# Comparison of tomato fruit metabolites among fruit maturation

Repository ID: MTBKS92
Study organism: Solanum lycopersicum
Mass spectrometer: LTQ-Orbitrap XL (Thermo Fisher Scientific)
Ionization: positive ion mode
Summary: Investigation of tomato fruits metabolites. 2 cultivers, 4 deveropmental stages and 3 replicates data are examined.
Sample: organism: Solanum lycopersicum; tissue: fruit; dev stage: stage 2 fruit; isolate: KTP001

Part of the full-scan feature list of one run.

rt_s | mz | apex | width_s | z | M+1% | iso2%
694 | 307.165 | 6.3e5 | 11 | 1 | 16 | -
697 | 232.191 | 4.7e5 | 11 | 1 | 14 | -
699 | 225.148 | 2.9e5 | 11 | 1 | 14 | -
699 | 189.127 | 2.6e5 | 13 | 1 | 11 | -
701 | 276.217 | 2.8e5 | 21 | 1 | 14 | -
707 | 102.091 | 1.1e6 | 13 | - | - | -
718 | 171.149 | 3.8e5 | 158 | - | - | -
724 | 102.091 | 1.1e6 | 9 | - | - | -
731 | 102.091 | 1.1e6 | 22 | - | - | -
740 | 219.149 | 6.8e5 | 15 | 1 | 14 | -
740 | 195.088 | 3.4e5 | 18 | - | - | -
742 | 307.176 | 4.8e5 | 11 | 1 | 13 | -
742 | 264.147 | 3.3e5 | 13 | 2 | 32 | -
748 | 712.230 | 2.8e5 | 13 | 1 | 37 | 8
761 | 668.240 | 4.6e5 | 11 | 1 | 33 | 5
765 | 434.202 | 6.4e5 | 11 | 1 | 21 | 2
766 | 102.091 | 1.1e6 | 26 | - | - | -
774 | 339.107 | 9.7e5 | 15 | 1 | 17 | -
774 | 147.044 | 3.2e5 | 15 | 1 | 9 | -
789 | 195.088 | 3.7e5 | 36 | - | - | -
811 | 195.088 | 3.1e5 | 7 | - | - | -
813 | 102.091 | 1.1e6 | 19 | - | - | -
817 | 102.091 | 1.2e6 | 13 | - | - | -
817 | 195.088 | 3.5e5 | 62 | - | - | -
839 | 387.201 | 2.7e5 | 11 | 1 | 19 | -
849 | 102.091 | 1.1e6 | 11 | - | - | -
849 | 422.202 | 2.8e5 | 13 | 1 | 20 | -
853 | 369.118 | 3.9e5 | 13 | 1 | 15 | -
856 | 102.091 | 1.2e6 | 19 | - | - | -
864 | 473.213 | 2.9e5 | 11 | 1 | 23 | -
866 | 456.186 | 3.1e5 | 11 | 1 | 22 | -
884 | 291.098 | 5.2e6 | 14 | 1 | 15 | 1
884 | 273.087 | 5.9e5 | 16 | 1 | 15 | -
887 | 102.091 | 1.1e6 | 32 | - | - | -
887 | 430.255 | 3.9e5 | 14 | 1 | 22 | -
889 | 195.088 | 3.2e5 | 18 | - | - | -
896 | 490.228 | 9.9e5 | 13 | 1 | 25 | 3
896 | 189.127 | 9.2e5 | 11 | 1 | 13 | -
896 | 420.223 | 7.9e5 | 22 | 1 | 22 | -
896 | 258.170 | 6.0e5 | 22 | 1 | 15 | -
896 | 455.191 | 3.4e5 | 13 | 1 | 21 | -
896 | 361.149 | 3.4e5 | 11 | 1 | 16 | -
896 | 199.096 | 2.7e5 | 13 | - | - | -
896 | 214.180 | 2.5e5 | 11 | 1 | 15 | -
898 | 225.148 | 4.1e5 | 13 | 1 | 13 | -
912 | 473.202 | 6.8e5 | 11 | 1 | 26 | -
917 | 195.088 | 3.5e5 | 24 | - | - | -
919 | 268.202 | 1.5e6 | 14 | 1 | 14 | 1
928 | 627.156 | 3.6e5 | 11 | 1 | 31 | 6
935 | 102.091 | 1.2e6 | 31 | - | - | -
939 | 102.091 | 1.1e6 | 11 | - | - | -
949 | 102.091 | 1.2e6 | 13 | - | - | -
958 | 195.088 | 3.7e5 | 22 | - | - | -
960 | 102.091 | 1.2e6 | 9 | - | - | -
967 | 268.202 | 3.6e6 | 14 | 1 | 15 | 1
972 | 195.088 | 3.6e5 | 28 | - | - | -
977 | 102.091 | 1.3e6 | 17 | - | - | -
980 | 171.149 | 3.8e5 | 195 | - | - | -
992 | 102.091 | 1.1e6 | 13 | - | - | -
995 | 102.091 | 1.2e6 | 22 | - | - | -
995 | 695.365 | 4.7e5 | 9 | 1 | 43 | 8
999 | 743.203 | 4.1e6 | 11 | 1 | 35 | 8
999 | 611.161 | 7.4e5 | 11 | 1 | 30 | 4
999 | 303.050 | 3.6e5 | 9 | 1 | 17 | -
1003 | 348.274 | 4.5e5 | 11 | 1 | 19 | -
1005 | 304.248 | 2.8e5 | 19 | 1 | 15 | -
1012 | 400.244 | 1.9e6 | 13 | 1 | 20 | 1
1019 | 195.088 | 3.2e5 | 18 | - | - | -
1031 | 102.091 | 1.2e6 | 7 | - | - | -
1031 | 171.149 | 4.1e5 | 122 | - | - | -
1034 | 195.088 | 3.6e5 | 32 | - | - | -
1049 | 102.091 | 1.2e6 | 20 | - | - | -
1053 | 102.091 | 1.0e6 | 8 | - | - | -
1054 | 611.160 | 7.6e6 | 12 | 1 | 29 | 6
1054 | 303.050 | 1.3e6 | 12 | 1 | 18 | 1
1054 | 465.103 | 6.1e5 | 12 | 1 | 25 | -
1065 | 102.091 | 1.1e6 | 9 | - | - | -
1070 | 102.091 | 1.2e6 | 20 | - | - | -
1080 | 102.091 | 9.9e5 | 13 | - | - | -
1081 | 727.208 | 2.9e5 | 11 | 1 | 33 | 9
1089 | 195.088 | 3.7e5 | 35 | - | - | -
1093 | 102.091 | 1.1e6 | 11 | - | - | -
1096 | 102.091 | 1.2e6 | 34 | - | - | -
1117 | 158.003 | 2.9e5 | 470 | 1 | 5 | -
1123 | 195.088 | 3.8e5 | 37 | - | - | -
1138 | 102.091 | 1.2e6 | 24 | - | - | -
1141 | 814.459 | 5.8e5 | 10 | 1 | 44 | 12
1141 | 295.102 | 2.9e5 | 11 | 1 | 11 | -
1141 | 644.320 | 2.8e5 | 11 | 2 | 62 | -
1143 | 102.091 | 1.2e6 | 15 | - | - | -
1153 | 195.088 | 3.4e5 | 23 | - | - | -
1155 | 102.091 | 1.2e6 | 17 | - | - | -
1162 | 171.149 | 4.1e5 | 57 | - | - | -
1164 | 195.088 | 3.3e5 | 8 | - | - | -
1168 | 499.123 | 3.1e5 | 11 | 1 | 28 | -
1179 | 102.091 | 1.2e6 | 9 | - | - | -
1183 | 102.091 | 1.2e6 | 15 | - | - | -
1189 | 102.091 | 1.2e6 | 8 | - | - | -
1196 | 195.088 | 3.7e5 | 57 | - | - | -
1198 | 102.091 | 1.3e6 | 7 | 1 | 8 | -
